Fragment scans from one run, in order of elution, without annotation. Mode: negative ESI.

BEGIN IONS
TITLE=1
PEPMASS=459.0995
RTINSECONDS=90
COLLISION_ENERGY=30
358.094 85
347.256 100
287.066 91
154.051 11
112.038 28
61.986 28
END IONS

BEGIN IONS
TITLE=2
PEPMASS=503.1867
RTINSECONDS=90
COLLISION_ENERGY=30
476.314 100
421.272 24
208.037 1
152.994 2
78.960 1
END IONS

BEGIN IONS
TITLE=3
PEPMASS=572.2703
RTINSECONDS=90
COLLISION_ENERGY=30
365.272 2
347.258 2
276.204 100
275.330 1
275.198 57
274.331 1
258.061 9
254.096 7
253.094 16
235.082 1
231.211 1
112.041 2
61.988 28
END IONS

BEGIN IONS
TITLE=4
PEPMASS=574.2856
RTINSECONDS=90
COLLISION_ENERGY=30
388.256 1
385.122 15
367.113 10
365.285 1
342.116 3
278.225 11
278.214 6
277.217 12
276.204 5
275.202 3
254.092 1
253.092 4
236.080 2
226.073 3
224.096 1
222.086 1
212.056 1
210.038 4
185.047 7
156.066 10
61.989 100
END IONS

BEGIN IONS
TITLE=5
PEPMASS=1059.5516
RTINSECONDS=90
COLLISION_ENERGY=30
1059.551 100
1056.200 5
955.546 16
708.513 1
699.361 25
653.326 1
415.140 2
397.135 4
397.118 2
379.139 1
379.109 1
103.002 22
75.007 5
END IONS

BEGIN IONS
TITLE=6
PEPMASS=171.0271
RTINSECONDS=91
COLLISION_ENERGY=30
53.026 100
END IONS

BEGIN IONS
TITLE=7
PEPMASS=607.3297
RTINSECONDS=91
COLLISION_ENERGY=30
580.368 8
580.352 43
531.163 100
492.334 7
393.240 19
275.203 85
117.019 61
89.022 26
61.988 3
45.034 13
END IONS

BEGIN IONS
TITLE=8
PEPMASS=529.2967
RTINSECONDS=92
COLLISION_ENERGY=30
502.337 100
502.321 27
447.294 17
447.279 26
275.213 13
END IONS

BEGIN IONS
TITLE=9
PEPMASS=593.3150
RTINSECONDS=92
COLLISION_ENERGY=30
566.348 22
357.185 21
153.027 8
103.003 100
75.007 12
END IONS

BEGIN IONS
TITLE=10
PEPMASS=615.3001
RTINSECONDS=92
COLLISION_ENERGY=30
275.200 4
253.091 2
103.003 100
75.009 41
END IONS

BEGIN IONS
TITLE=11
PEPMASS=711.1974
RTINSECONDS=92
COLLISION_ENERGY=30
693.523 9
684.518 54
639.205 33
609.233 12
607.185 100
575.149 40
531.166 57
531.138 11
522.298 11
393.222 7
201.146 18
127.040 2
103.002 2
75.010 3
END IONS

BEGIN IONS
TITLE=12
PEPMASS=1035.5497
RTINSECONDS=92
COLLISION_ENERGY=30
1035.560 100
931.538 40
699.352 2
673.376 2
673.342 6
655.338 5
655.321 3
397.140 2
379.121 2
301.215 5
275.197 1
103.004 42
75.011 4
END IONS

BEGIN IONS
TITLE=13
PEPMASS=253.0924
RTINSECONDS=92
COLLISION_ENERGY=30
173.079 25
96.966 5
83.018 14
79.959 16
71.015 13
63.995 40
61.990 100
59.016 16
END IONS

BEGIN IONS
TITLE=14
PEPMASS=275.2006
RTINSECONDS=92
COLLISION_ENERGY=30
151.059 57
103.002 47
76.021 40
75.010 100
61.994 9
45.037 31
END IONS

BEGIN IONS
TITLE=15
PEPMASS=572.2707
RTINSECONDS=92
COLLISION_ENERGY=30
365.269 10
347.257 4
279.218 1
276.204 100
275.200 65
258.064 4
254.097 6
253.093 16
235.076 2
231.213 1
143.036 1
112.041 1
61.989 23
END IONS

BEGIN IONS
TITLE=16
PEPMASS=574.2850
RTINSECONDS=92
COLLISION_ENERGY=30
385.123 20
367.114 9
342.128 3
278.221 18
277.215 11
276.206 6
275.197 3
254.094 2
253.089 3
226.072 3
224.095 2
210.040 6
196.022 2
185.044 9
156.064 10
149.011 2
148.013 1
124.036 2
61.989 100
END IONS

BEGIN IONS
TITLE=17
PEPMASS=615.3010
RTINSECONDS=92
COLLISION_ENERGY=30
275.199 4
253.087 1
103.003 100
75.008 32
END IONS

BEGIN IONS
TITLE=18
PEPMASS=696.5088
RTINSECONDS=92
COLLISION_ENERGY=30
696.510 100
669.498 71
614.445 2
END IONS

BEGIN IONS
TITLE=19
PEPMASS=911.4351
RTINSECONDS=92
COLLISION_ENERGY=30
911.436 5
735.533 2
722.553 5
722.510 100
722.466 3
696.534 16
696.501 6
696.475 3
669.501 20
657.355 3
657.323 3
400.159 2
399.218 4
399.171 3
399.138 78
397.126 1
303.221 3
156.064 6
143.033 2
END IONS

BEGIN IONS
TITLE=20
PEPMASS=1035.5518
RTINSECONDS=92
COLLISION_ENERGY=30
1035.557 100
931.586 9
931.537 11
722.500 2
681.345 3
673.336 2
655.363 1
655.339 4
655.317 6
397.140 2
379.120 8
275.202 4
103.003 39
75.011 2
END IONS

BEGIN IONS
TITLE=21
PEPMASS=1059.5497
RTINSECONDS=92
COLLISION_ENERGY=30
1059.558 100
955.544 28
955.514 9
870.596 8
699.365 41
697.125 9
681.337 26
673.341 2
653.314 6
547.242 5
397.130 12
379.128 3
301.217 8
278.072 2
248.052 2
103.001 39
75.014 2
75.008 7
END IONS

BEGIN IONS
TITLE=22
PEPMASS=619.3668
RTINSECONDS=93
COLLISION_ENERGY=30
619.372 84
592.359 100
560.353 1
560.332 6
542.324 17
539.297 1
464.313 3
275.200 17
253.091 5
103.004 7
75.011 2
END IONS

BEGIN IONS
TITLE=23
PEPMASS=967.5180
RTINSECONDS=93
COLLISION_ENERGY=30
967.528 100
931.542 2
829.630 1
673.352 2
649.358 1
592.367 1
397.128 1
275.207 1
END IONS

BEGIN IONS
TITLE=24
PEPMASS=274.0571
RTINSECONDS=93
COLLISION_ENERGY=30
150.055 25
138.061 3
125.989 6
123.048 10
122.060 4
121.029 4
113.023 2
103.005 28
93.038 1
75.011 100
59.017 3
END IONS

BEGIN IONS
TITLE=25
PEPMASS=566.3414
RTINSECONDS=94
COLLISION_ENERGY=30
566.349 100
451.324 1
451.298 1
423.290 9
405.276 1
283.264 2
152.994 2
126.056 1
78.958 1
END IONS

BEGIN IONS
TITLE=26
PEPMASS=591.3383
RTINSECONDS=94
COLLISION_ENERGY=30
591.338 87
564.336 100
559.321 4
532.320 5
532.299 12
514.312 10
514.279 2
478.298 3
400.149 2
399.142 5
393.245 19
355.178 4
295.258 3
103.002 16
75.011 16
END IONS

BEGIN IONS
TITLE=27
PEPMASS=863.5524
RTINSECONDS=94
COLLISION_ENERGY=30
836.541 100
775.554 7
748.521 6
351.208 2
END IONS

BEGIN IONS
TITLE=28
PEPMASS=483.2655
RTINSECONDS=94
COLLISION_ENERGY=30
483.265 46
347.272 3
347.260 26
255.230 100
247.164 8
232.998 4
232.984 21
148.007 21
147.993 6
112.046 5
103.002 14
75.014 10
75.007 4
70.030 4
END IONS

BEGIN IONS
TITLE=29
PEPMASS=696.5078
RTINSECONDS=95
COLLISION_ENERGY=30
696.512 100
669.496 98
614.450 1
END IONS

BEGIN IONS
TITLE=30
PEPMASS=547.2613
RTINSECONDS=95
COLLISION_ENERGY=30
519.227 2
503.249 37
488.225 6
488.195 2
475.269 4
475.241 16
474.255 3
474.207 24
460.227 4
460.211 2
459.255 11
458.249 4
447.265 5
447.250 4
443.231 4
422.183 8
332.156 5
311.293 6
288.167 2
279.133 2
275.204 11
265.148 2
255.097 3
253.091 11
251.199 100
249.184 2
148.013 2
112.040 2
END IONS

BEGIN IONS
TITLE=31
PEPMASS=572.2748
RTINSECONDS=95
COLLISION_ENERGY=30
365.266 21
347.256 5
276.204 100
275.199 73
258.060 4
254.092 8
253.093 21
236.082 2
161.043 1
143.034 2
112.040 1
61.988 25
59.014 2
END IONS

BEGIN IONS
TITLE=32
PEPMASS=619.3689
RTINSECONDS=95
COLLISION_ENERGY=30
619.374 66
592.458 5
592.402 2
592.363 100
560.312 2
542.322 3
451.247 2
421.270 6
276.202 1
275.203 2
103.004 2
END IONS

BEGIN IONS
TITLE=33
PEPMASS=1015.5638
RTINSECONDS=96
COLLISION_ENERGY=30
1015.567 13
955.542 55
955.513 31
914.672 15
911.576 15
699.384 18
699.349 100
681.363 50
671.336 35
653.290 13
503.322 32
397.143 10
397.129 22
379.139 7
301.216 13
103.005 5
75.006 6
END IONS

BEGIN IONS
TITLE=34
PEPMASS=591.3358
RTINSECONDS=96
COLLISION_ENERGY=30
564.329 100
532.296 13
514.287 15
401.164 2
400.143 3
393.246 4
355.250 1
253.088 6
103.003 9
75.011 3
END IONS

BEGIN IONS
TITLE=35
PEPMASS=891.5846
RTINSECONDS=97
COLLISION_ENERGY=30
891.593 15
864.573 100
864.527 1
864.502 2
861.787 1
810.687 6
810.647 8
776.580 2
776.555 5
776.534 2
303.224 1
254.104 4
148.005 1
END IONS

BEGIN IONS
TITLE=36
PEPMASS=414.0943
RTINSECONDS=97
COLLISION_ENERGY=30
144.026 43
144.013 100
112.043 25
61.990 70
END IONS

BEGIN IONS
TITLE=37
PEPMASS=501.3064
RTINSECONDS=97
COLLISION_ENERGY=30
474.298 100
419.255 32
401.240 4
152.995 3
78.958 1
END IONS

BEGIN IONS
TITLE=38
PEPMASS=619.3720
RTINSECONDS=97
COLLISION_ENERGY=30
619.373 83
592.434 1
592.405 2
592.361 100
560.356 3
560.332 5
542.331 3
539.276 7
421.270 7
403.241 1
END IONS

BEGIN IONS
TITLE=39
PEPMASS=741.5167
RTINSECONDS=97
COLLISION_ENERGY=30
741.515 100
667.483 1
619.362 2
605.252 2
592.359 2
552.325 8
550.568 2
387.251 2
324.036 1
149.993 1
END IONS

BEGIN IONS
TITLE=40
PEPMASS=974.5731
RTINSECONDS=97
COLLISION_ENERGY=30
947.616 21
931.557 47
931.526 31
914.588 31
870.588 100
856.559 20
855.566 40
811.510 29
785.552 19
656.330 35
655.360 17
163.018 39
144.014 4
61.992 19
END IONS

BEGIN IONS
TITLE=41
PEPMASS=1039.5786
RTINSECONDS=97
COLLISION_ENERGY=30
1039.582 100
979.529 27
935.604 16
935.586 5
935.548 16
681.354 4
397.120 17
357.200 7
274.011 11
230.110 8
103.003 53
75.007 7
END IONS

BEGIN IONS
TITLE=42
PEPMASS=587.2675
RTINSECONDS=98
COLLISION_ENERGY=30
587.268 2
560.326 2
148.007 100
70.031 1
END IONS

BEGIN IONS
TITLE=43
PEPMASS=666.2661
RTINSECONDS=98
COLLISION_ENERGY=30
666.276 14
648.461 21
598.291 17
598.271 27
592.422 7
580.262 84
580.234 20
568.258 60
554.264 59
536.242 19
536.225 13
506.227 25
480.197 24
477.299 100
476.287 48
475.286 27
462.234 12
418.207 23
226.077 13
196.060 19
148.007 3
142.050 3
END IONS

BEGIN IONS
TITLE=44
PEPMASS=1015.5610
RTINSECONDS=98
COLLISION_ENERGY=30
955.596 3
955.557 17
955.535 20
955.507 9
911.577 5
699.407 2
699.362 100
697.144 7
681.360 4
681.336 13
671.322 3
671.297 2
653.313 13
503.310 3
415.141 9
397.132 24
379.140 1
379.115 4
301.214 7
273.186 4
235.084 1
143.034 1
103.005 5
END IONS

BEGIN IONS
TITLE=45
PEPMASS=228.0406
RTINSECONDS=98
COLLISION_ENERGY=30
139.050 24
126.002 100
107.993 26
101.004 15
98.009 23
83.989 19
72.976 65
66.001 48
61.987 62
60.975 66
43.021 13
41.998 13
END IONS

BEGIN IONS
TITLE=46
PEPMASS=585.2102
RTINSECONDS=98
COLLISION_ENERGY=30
541.217 21
509.197 100
481.209 12
481.192 6
396.245 4
253.099 8
249.182 2
END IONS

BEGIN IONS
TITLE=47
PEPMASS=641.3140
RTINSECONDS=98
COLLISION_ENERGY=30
399.138 49
301.218 5
103.003 100
75.009 42
END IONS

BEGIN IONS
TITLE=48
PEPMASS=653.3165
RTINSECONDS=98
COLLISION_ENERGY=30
464.344 20
464.314 100
273.186 41
254.025 6
253.093 67
229.193 15
156.065 5
143.033 10
141.011 3
END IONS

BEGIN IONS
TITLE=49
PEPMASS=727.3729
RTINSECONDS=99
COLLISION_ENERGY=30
538.318 100
538.300 28
217.086 7
END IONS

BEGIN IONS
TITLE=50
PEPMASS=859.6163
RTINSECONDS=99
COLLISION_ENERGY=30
859.619 82
809.669 100
785.566 59
785.548 39
61.989 89
END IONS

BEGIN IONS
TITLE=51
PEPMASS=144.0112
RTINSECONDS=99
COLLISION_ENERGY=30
83.932 29
72.017 27
71.014 100
70.037 93
69.972 13
61.989 19
60.018 12
59.019 18
56.023 47
44.999 96
44.023 47
43.022 62
42.007 72
END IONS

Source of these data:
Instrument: ABI Sciex 6600 TripleTOF
Method: HILIC, negative mode
Run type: pooled QC
Sample: material: Holobiont; sample source: holobiont; chromatography: HILIC; ACQUITY UPLC BEH Amide (100 x 2.1mm,1.7um)
Title: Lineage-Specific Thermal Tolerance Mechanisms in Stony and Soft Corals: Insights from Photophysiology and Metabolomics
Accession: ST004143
